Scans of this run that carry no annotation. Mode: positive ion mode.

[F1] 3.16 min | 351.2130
m/z|intensidade
109.065|946
149.097|946
165.030|1006
167.105|901
184.078|1246
195.069|781
232.073|871
239.154|1126
260.140|946
270.098|991
287.175|976
291.132|931
293.172|796
294.169|856
303.006|916
311.199|871
326.161|841
334.295|871
335.216|781
349.160|3408
349.200|2493
351.209|10000

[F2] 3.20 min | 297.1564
m/z|intensidade
97.096|1901
99.045|4571
155.109|2546
183.076|2700
205.104|1994
211.074|1901
214.142|1932
219.135|2086
222.103|1872
223.073|4784
223.116|1963
233.117|2024
234.150|2240
237.089|8681
238.099|3897
239.232|3037
261.123|6044
262.142|1841
279.133|10000
280.142|3161
281.162|1872
295.138|3681

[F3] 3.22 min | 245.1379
m/z|intensidade
109.105|1683
121.104|2028
139.110|2096
149.098|1615
152.114|1855
172.133|1753
173.115|619
183.144|962
184.172|2646
185.119|2268
199.129|1615
211.137|1615
227.127|1649
228.126|3779
228.167|1168
229.140|1959
243.226|1443
245.135|10000

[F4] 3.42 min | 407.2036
m/z|intensidade
106.053|2120
111.040|1808
158.111|1562
179.107|1517
207.099|2233
239.123|1541
241.076|1272
255.164|1317
330.178|1562
333.130|1317
344.197|2277
347.236|2120
349.189|2344
387.226|1272
389.151|1473
390.154|1361
391.252|1608
405.152|2522
405.192|3816
405.285|1584
405.333|1295
407.209|10000

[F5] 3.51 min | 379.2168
m/z|intensidade
95.085|903
133.086|471
135.114|597
143.111|683
145.097|557
152.046|659
161.137|557
177.106|989
180.089|510
185.055|479
197.111|557
249.154|636
265.113|479
325.195|675
345.169|447
361.123|534
361.198|565
361.232|628
363.165|581
377.160|557
377.207|1366
379.216|10000

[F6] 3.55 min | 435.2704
m/z|intensidade
148.059|1488
163.044|997
169.044|923
180.092|1295
195.102|1608
203.131|908
206.106|997
209.080|1250
229.002|1935
249.149|1414
259.153|923
267.155|938
283.152|1116
293.206|1652
297.113|1027
299.093|878
376.213|952
379.128|952
418.241|1682
433.231|3154
433.300|1846
435.271|10000

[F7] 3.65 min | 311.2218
m/z|intensidade
86.098|4853
107.048|3800
142.102|3332
165.058|3859
169.085|9762
169.120|3800
189.109|4560
196.124|2923
197.077|3099
233.128|4209
237.102|3800
239.149|4325
247.242|3039
253.019|4501
273.228|3391
275.189|5437
291.188|5318
292.224|7015
293.204|2807
309.120|4501
309.176|10000
309.220|4910

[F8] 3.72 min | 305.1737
m/z|intensidade
115.076|4736
121.071|4385
138.065|8681
139.043|4559
145.107|9472
154.059|7278
159.073|4299
161.097|4823
171.115|4299
221.200|6751
234.147|4559
239.106|7980
244.168|6577
245.113|5701
247.177|4472
263.120|4649
265.147|10000
279.128|5174
283.030|5261
287.181|5788
289.127|8681
303.154|7104

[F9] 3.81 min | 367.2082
m/z|intensidade
123.043|2090
161.055|1526
165.087|3135
167.108|2288
169.078|1412
176.079|1836
177.131|1864
191.153|2006
208.115|1526
213.079|1921
225.117|2317
226.113|1412
251.122|2795
287.122|1836
305.222|2910
308.144|2062
337.101|1978
350.243|2175
365.130|4238
365.195|10000
365.236|5254
365.270|1864

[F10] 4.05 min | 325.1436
m/z|intensidade
99.046|1766
107.050|1848
125.094|1984
147.076|1658
153.060|2174
163.154|1549
175.075|1848
176.082|2935
177.054|2581
181.077|1576
189.126|2174
191.110|2065
200.058|1793
249.084|1549
262.067|2445
281.116|3289
282.123|2119
307.194|1766
309.207|1740
323.192|2527
323.215|2445
325.148|10000

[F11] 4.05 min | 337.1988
m/z|intensidade
97.039|607
101.059|918
149.096|918
153.065|648
176.070|715
178.124|1025
209.079|864
246.096|499
249.142|594
257.189|918
277.189|985
300.147|648
303.223|782
311.061|1241
317.198|553
318.167|499
319.159|1093
321.217|580
335.150|769
335.186|2469
335.219|3022
337.199|10000

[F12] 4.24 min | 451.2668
m/z|intensidade
97.063|699
121.100|739
134.100|699
156.077|1166
165.090|758
165.132|709
168.072|914
179.103|807
225.111|894
231.118|768
237.245|748
243.160|709
291.148|962
367.232|981
406.306|699
412.139|884
431.139|699
432.256|768
449.212|719
449.249|4666
449.302|1166
451.267|10000

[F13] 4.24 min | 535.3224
m/z|intensidade
146.104|688
147.077|874
161.092|697
170.092|662
178.077|627
188.045|794
193.095|662
195.096|1201
197.082|645
197.127|635
233.079|662
251.056|688
291.154|635
326.196|697
351.137|750
363.236|627
463.274|645
482.353|732
497.357|732
519.339|918
533.307|6172
535.321|10000

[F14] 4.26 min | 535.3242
m/z|intensidade
169.099|555
177.054|564
179.113|757
184.077|564
185.099|634
189.119|767
191.106|687
194.085|617
250.045|643
259.151|537
337.195|775
357.204|828
419.233|916
453.279|555
477.281|908
494.092|643
517.319|828
518.324|714
519.321|546
533.273|1859
533.312|3604
535.326|10000

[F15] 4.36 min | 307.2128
m/z|intensidade
93.071|2140
131.085|1542
145.101|1741
159.083|1666
165.092|1666
165.126|1766
171.011|3083
184.072|2040
220.087|2164
221.099|1816
228.028|1592
229.198|2761
239.005|1666
261.140|1493
271.171|1841
271.224|1493
278.119|1493
289.145|1617
289.209|1567
305.141|1493
305.242|1467
307.208|10000

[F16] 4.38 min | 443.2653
m/z|intensidade
109.060|5483
151.080|8066
176.098|6128
181.128|8926
192.151|7744
195.177|8174
197.110|7095
203.156|6021
206.117|6128
207.094|5376
209.154|7202
221.153|5483
235.057|7417
236.082|6772
268.167|5483
277.085|5483
292.073|6343
299.112|7529
312.191|10000
343.126|5913
410.238|5913
441.254|9141

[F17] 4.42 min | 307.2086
m/z|intensidade
95.085|1794
99.051|2177
109.101|2913
145.096|1824
161.097|1647
168.098|2089
169.032|1970
175.153|1736
188.085|1705
206.146|1559
223.114|3030
224.123|1588
227.141|2000
230.192|1736
233.157|1941
239.118|3472
240.113|2559
287.170|2029
287.276|1705
290.183|2089
291.190|3176
307.213|10000

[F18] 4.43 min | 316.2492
m/z|intensidade
85.025|1797
115.092|677
133.103|2864
135.113|677
162.098|1719
171.092|1693
173.130|2031
190.859|469
199.172|1302
225.082|1302
235.149|1198
240.073|1823
247.161|1484
251.129|859
254.179|1250
257.178|1562
258.169|1302
261.900|911
272.165|1693
281.243|2135
296.190|1042
316.251|10000

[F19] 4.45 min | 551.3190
m/z|intensidade
149.060|1696
175.076|1917
194.094|2114
225.114|1851
237.116|1917
264.082|1696
279.156|1696
290.205|4736
293.172|2732
307.165|1829
308.216|2379
335.185|3062
363.237|1740
383.267|2202
385.239|1718
391.189|1807
392.258|2600
440.164|1829
530.163|1696
549.306|8965
549.360|5352
551.311|10000

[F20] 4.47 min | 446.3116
m/z|intensidade
100.044|786
107.090|797
111.077|980
123.081|934
127.115|911
147.071|729
156.075|10000
157.065|740
163.076|752
181.085|763
184.075|1025
193.158|729
253.140|831
333.208|763
337.183|786
346.206|911
355.112|786
391.273|843
392.159|820
409.224|786
412.281|820
427.312|1002

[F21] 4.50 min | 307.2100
m/z|intensidade
129.077|1079
135.108|776
141.094|1416
153.016|1063
171.004|826
187.099|742
193.126|1956
193.159|759
203.108|928
207.138|1096
223.116|1619
229.197|978
239.109|3660
240.118|742
261.189|1990
273.947|843
275.197|1416
285.023|1130
285.072|809
289.143|1198
305.175|776
307.211|10000

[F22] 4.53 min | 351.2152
m/z|intensidade
97.068|484
113.059|418
125.087|405
157.080|457
158.060|379
161.098|438
163.109|418
171.114|425
188.154|471
211.096|457
225.109|379
230.136|457
239.214|432
243.185|719
287.169|954
291.165|359
301.187|543
315.239|399
333.203|490
337.095|359
349.199|3726
351.212|10000

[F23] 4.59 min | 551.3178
m/z|intensidade
97.064|989
116.960|930
137.094|1549
151.077|870
211.135|858
216.115|858
267.147|1204
283.148|989
291.151|1335
297.996|894
307.098|918
335.182|2932
365.214|882
377.184|1132
393.230|1514
532.309|1085
533.280|1168
548.289|1227
548.369|1752
549.298|7949
549.373|3313
551.314|10000

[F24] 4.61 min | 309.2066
m/z|intensidade
81.067|3423
109.969|3423
121.013|7805
121.066|5990
141.096|3369
159.106|3477
163.073|3477
171.030|3315
173.010|3369
173.131|3369
184.090|3210
189.130|4493
194.077|3745
199.147|4117
201.086|3423
267.103|3745
289.184|3956
291.165|4493
291.193|9255
291.283|3530
307.164|4493
307.209|10000

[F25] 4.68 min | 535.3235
m/z|intensidade
109.066|874
125.094|1067
137.063|1442
184.074|3586
188.071|760
191.071|1033
237.149|931
251.006|988
263.160|1158
275.154|783
284.123|908
309.173|851
377.209|988
393.231|1022
394.229|1033
421.261|783
477.278|1759
517.236|976
518.330|2089
519.329|817
533.305|4836
535.324|10000

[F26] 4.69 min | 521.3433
m/z|intensidade
139.050|858
141.069|1243
149.098|935
171.063|781
177.091|858
185.096|792
202.104|946
207.109|957
226.139|902
229.095|847
279.156|858
279.193|935
304.194|858
361.209|869
371.194|803
437.253|814
443.292|1628
485.332|803
501.270|803
505.268|979
519.328|10000
521.338|8306

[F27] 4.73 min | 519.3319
m/z|intensidade
86.060|2086
127.072|939
133.082|997
153.084|869
175.082|1274
181.085|742
183.102|939
187.144|718
203.119|776
263.168|765
267.223|753
273.159|776
279.086|776
279.200|881
294.217|707
403.103|742
501.287|1136
503.289|1008
507.286|707
517.283|2004
517.313|4346
519.330|10000

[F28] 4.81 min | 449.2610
m/z|intensidade
101.058|555
111.046|612
121.039|1310
135.049|511
139.058|511
143.085|518
157.087|828
161.126|526
167.061|626
175.117|612
193.123|619
243.220|598
263.136|598
289.151|605
333.181|533
415.257|547
429.270|576
430.324|684
431.253|2087
432.262|648
447.275|1771
449.262|10000

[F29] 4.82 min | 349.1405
m/z|intensidade
105.068|1703
107.088|1606
115.071|1752
158.062|1654
173.148|1436
212.137|1898
219.186|1776
236.207|1703
237.056|1898
259.075|1727
262.149|1509
289.145|1678
295.231|2969
301.165|1484
303.285|1606
315.156|1460
329.220|1678
337.179|2019
347.183|5376
347.221|5522
347.249|1776
349.142|10000

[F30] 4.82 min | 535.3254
m/z|intensidade
127.068|903
165.089|736
167.066|1059
184.069|1472
191.104|803
246.132|1003
265.139|792
277.224|758
297.114|758
307.144|1405
317.163|1371
335.037|747
335.190|1338
335.223|747
433.279|803
462.123|803
499.328|836
501.315|792
533.304|4180
533.354|1829
533.408|870
535.320|10000

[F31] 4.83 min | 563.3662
m/z|intensidade
125.092|1279
143.103|1121
164.114|1107
165.095|1479
173.096|1006
189.130|1006
220.096|963
241.115|1006
249.120|1020
259.127|1135
291.213|977
309.202|1235
310.224|977
361.231|1810
391.252|1322
395.137|1020
449.253|1049
504.315|1121
545.320|1207
560.340|1394
561.336|9556
563.363|10000

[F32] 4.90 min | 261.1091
m/z|intensidade
109.102|1331
142.071|645
147.121|1653
150.930|383
160.126|1109
164.132|363
165.023|988
166.977|1049
175.159|766
181.157|1049
259.091|363
261.113|10000

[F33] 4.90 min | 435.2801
m/z|intensidade
139.052|1622
139.084|663
151.112|623
183.102|671
191.105|704
209.041|591
217.085|1055
315.088|648
333.203|847
345.065|943
373.051|823
385.089|1111
401.259|583
403.101|4731
403.243|600
404.103|2271
405.101|1215
418.303|704
419.223|712
433.151|10000
433.252|3997
435.279|8257

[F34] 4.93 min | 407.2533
m/z|intensidade
88.043|1176
121.035|751
159.125|1317
171.141|2749
175.147|1544
181.080|935
181.127|723
191.141|751
219.136|864
225.072|737
231.149|850
241.191|751
265.190|977
271.220|1204
294.095|1147
318.187|906
371.188|822
387.238|793
389.257|2068
393.229|850
405.247|1304
407.253|10000

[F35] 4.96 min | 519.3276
m/z|intensidade
153.086|695
165.064|1051
169.102|603
181.059|704
241.147|704
248.914|768
257.145|905
265.139|658
291.195|622
319.191|887
339.172|667
379.132|622
403.241|1097
404.241|750
445.238|704
454.297|630
461.288|869
503.298|1042
503.337|1371
517.194|695
517.306|4377
519.322|10000

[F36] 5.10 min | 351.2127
m/z|intensidade
100.046|821
121.103|566
143.105|833
151.068|740
183.102|763
192.084|566
209.157|590
215.146|925
237.152|983
249.086|590
269.952|717
279.227|659
285.059|763
289.233|728
294.053|671
305.213|648
314.215|786
331.723|717
340.211|590
349.195|1538
349.248|601
351.212|10000

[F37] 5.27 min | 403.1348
m/z|intensidade
109.065|1637
125.101|1484
131.976|1594
163.077|3625
187.144|1659
194.130|1637
207.080|1987
211.928|2510
229.946|10000
231.119|1572
259.131|1506
277.147|2030
285.218|1747
286.198|1484
300.163|3188
301.869|1528
341.129|1877
357.109|2598
375.115|3340
380.116|3167
381.120|1506
398.131|4497

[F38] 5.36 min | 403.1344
m/z|intensidade
97.063|2600
99.110|2871
125.059|3049
167.107|2600
169.087|5200
173.100|3945
225.141|3093
229.941|4080
230.944|2600
249.130|3005
253.945|2825
262.138|2512
267.230|2512
275.191|2600
277.142|4529
300.165|3857
335.202|3452
380.118|10000
385.269|4036
398.122|5068
401.230|8433
401.266|6997

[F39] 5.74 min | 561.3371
m/z|intensidade
137.059|2192
147.116|1389
162.059|1487
179.107|1545
190.096|1311
203.139|1331
227.141|1370
250.150|1761
252.132|1311
267.143|1566
271.180|1703
289.180|1586
291.197|3132
327.201|1840
351.217|1428
375.233|1370
445.246|1664
447.281|2054
487.341|1331
559.311|2035
559.336|2427
561.344|10000

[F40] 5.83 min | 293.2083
m/z|intensidade
83.084|418
109.107|476
135.118|627
149.100|961
151.110|535
161.129|735
179.066|451
193.152|409
193.195|743
231.091|543
241.191|568
253.064|610
253.213|435
270.087|426
271.100|1237
273.131|677
275.197|3157
276.199|752
277.150|426
282.880|418
291.195|977
293.206|10000

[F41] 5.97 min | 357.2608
m/z|intensidade
109.100|454
129.057|296
146.105|439
149.134|269
153.087|296
153.165|269
163.075|327
184.077|433
233.168|354
247.033|359
263.235|1168
264.212|275
275.212|338
279.233|338
292.203|312
293.214|465
297.173|312
310.312|533
332.306|291
337.238|391
340.257|301
357.261|10000

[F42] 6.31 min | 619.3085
m/z|intensidade
133.086|71
165.091|51
177.113|75
221.142|58
239.086|125
243.119|52
283.116|94
290.927|52
291.236|61
309.130|66
319.223|73
475.995|55
477.982|51
499.360|697
500.362|264
539.421|146
617.367|252
619.309|10000

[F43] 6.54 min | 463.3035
m/z|intensidade
83.083|598
113.129|542
117.089|486
120.066|477
125.133|570
152.991|551
184.118|635
189.981|486
192.109|467
231.199|467
287.205|458
307.152|551
316.286|495
323.238|617
412.276|710
425.306|635
427.288|467
430.295|635
445.224|523
445.297|934
461.287|1262
463.307|10000

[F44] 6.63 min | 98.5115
m/z|intensidade
87.009|10000
88.951|2124
90.950|4612

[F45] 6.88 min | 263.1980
m/z|intensidade
121.064|8936
160.979|10000
162.862|1915
163.026|1915
207.101|9471
211.060|4149
217.142|4786
223.104|4681
246.191|5000
252.063|5000
257.100|4254
259.130|6169
261.101|5959

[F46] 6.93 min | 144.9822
m/z|intensidade
103.956|1046
117.068|601
121.966|9697
126.091|863
131.960|823
144.981|10000

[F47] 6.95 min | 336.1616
m/z|intensidade
91.056|683
107.084|654
153.047|574
155.015|732
173.020|574
180.057|891
191.180|654
197.066|782
203.122|802
206.070|614
207.081|1277
217.135|634
276.128|594
293.219|604
295.221|3218
311.123|713
311.153|832
312.134|574
313.147|10000
314.149|1228
334.207|624
334.288|1387

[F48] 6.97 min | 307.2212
m/z|intensidade
81.070|427
105.068|414
122.010|477
152.999|327
159.023|446
165.126|333
177.168|446
186.877|333
199.126|396
199.147|396
222.174|402
223.123|364
229.197|320
235.214|389
245.193|339
263.192|552
265.099|458
289.175|358
291.260|521
305.209|678
305.246|1746
307.223|10000

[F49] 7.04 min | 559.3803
m/z|intensidade
161.958|160
163.117|194
178.129|156
245.150|221
248.129|206
277.139|196
303.179|169
311.218|163
333.151|235
347.244|281
413.321|262
439.341|163
440.333|175
479.341|164
507.366|260
515.263|798
516.263|535
517.260|287
557.283|177
557.328|389
557.391|439
559.380|10000

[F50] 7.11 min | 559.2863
m/z|intensidade
89.060|227
107.082|151
111.114|203
127.115|151
133.087|549
141.162|177
144.940|137
177.112|377
178.118|248
198.232|151
262.135|142
275.121|136
285.282|243
307.270|220
329.309|147
349.274|146
439.330|189
443.316|141
521.360|137
543.388|139
557.346|184
559.287|10000

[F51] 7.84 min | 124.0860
m/z|intensidade
105.935|505
105.953|322
124.084|10000

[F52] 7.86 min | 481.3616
m/z|intensidade
85.069|77
121.106|88
123.041|74
125.059|74
163.150|85
165.064|133
191.144|79
194.128|79
210.182|70
225.107|166
241.147|85
249.180|126
265.144|98
333.205|85
352.194|101
403.247|76
416.198|71
462.358|87
463.398|150
479.341|898
479.410|116
481.365|10000

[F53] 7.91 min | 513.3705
m/z|intensidade
115.089|581
137.131|446
167.069|420
193.085|516
235.135|452
248.245|491
267.171|458
271.111|432
295.180|497
311.085|575
347.215|542
397.266|478
411.281|420
427.282|446
452.389|542
455.269|394
455.306|562
510.387|613
511.208|671
511.325|884
511.372|1039
513.368|10000

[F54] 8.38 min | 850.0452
m/z|intensidade
109.099|602
181.082|602
211.096|972
248.920|768
251.119|602
254.098|620
264.163|648
287.235|602
300.133|704
309.973|676
337.239|620
389.952|657
450.336|704
625.327|713
655.971|1260
675.971|1482
807.995|10000
808.993|3074
847.585|1333
847.634|870
848.531|870
850.046|3796

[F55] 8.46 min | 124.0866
m/z|intensidade
105.953|396
124.086|10000

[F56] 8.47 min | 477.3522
m/z|intensidade
85.076|1514
100.989|1490
109.094|1812
158.130|1101
163.113|1354
165.087|1582
221.149|1307
233.153|1422
286.225|2408
357.200|1193
415.327|1354
418.374|1147
419.201|1169
419.262|1422
437.334|1169
443.394|1216
457.364|3257
475.281|1467
475.338|4336
475.360|3464
475.401|1490
477.348|10000

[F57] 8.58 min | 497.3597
m/z|intensidade
105.031|347
125.091|363
157.109|363
171.134|352
195.097|511
237.135|330
249.144|1249
249.184|435
279.224|324
297.225|710
305.128|341
311.274|335
326.255|335
355.263|1431
399.276|440
400.287|594
439.319|352
480.440|1464
495.260|324
495.313|770
495.359|665
497.359|10000

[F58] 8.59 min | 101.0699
m/z|intensidade
85.983|1401
101.068|10000

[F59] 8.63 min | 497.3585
m/z|intensidade
93.027|485
120.085|703
125.092|404
135.083|566
149.093|396
165.087|1148
166.090|776
195.096|3879
213.145|404
223.121|590
249.144|1083
265.136|493
278.139|582
281.239|428
297.219|1641
311.183|671
355.261|2725
380.253|436
462.334|671
495.295|1382
495.361|663
497.358|10000

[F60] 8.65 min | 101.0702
m/z|intensidade
86.060|559
101.071|10000

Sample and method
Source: Homo sapiens
Instrument: maXis
Preparation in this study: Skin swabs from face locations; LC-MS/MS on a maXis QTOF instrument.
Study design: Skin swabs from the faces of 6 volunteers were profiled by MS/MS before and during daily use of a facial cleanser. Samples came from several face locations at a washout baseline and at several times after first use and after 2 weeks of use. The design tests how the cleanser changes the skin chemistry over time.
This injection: time: end of washout, week 4; material: facial skin swab; treatment: no cleanser (washout, water only)
Study: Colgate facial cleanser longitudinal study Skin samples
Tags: Facial cleanser, skin, temporal
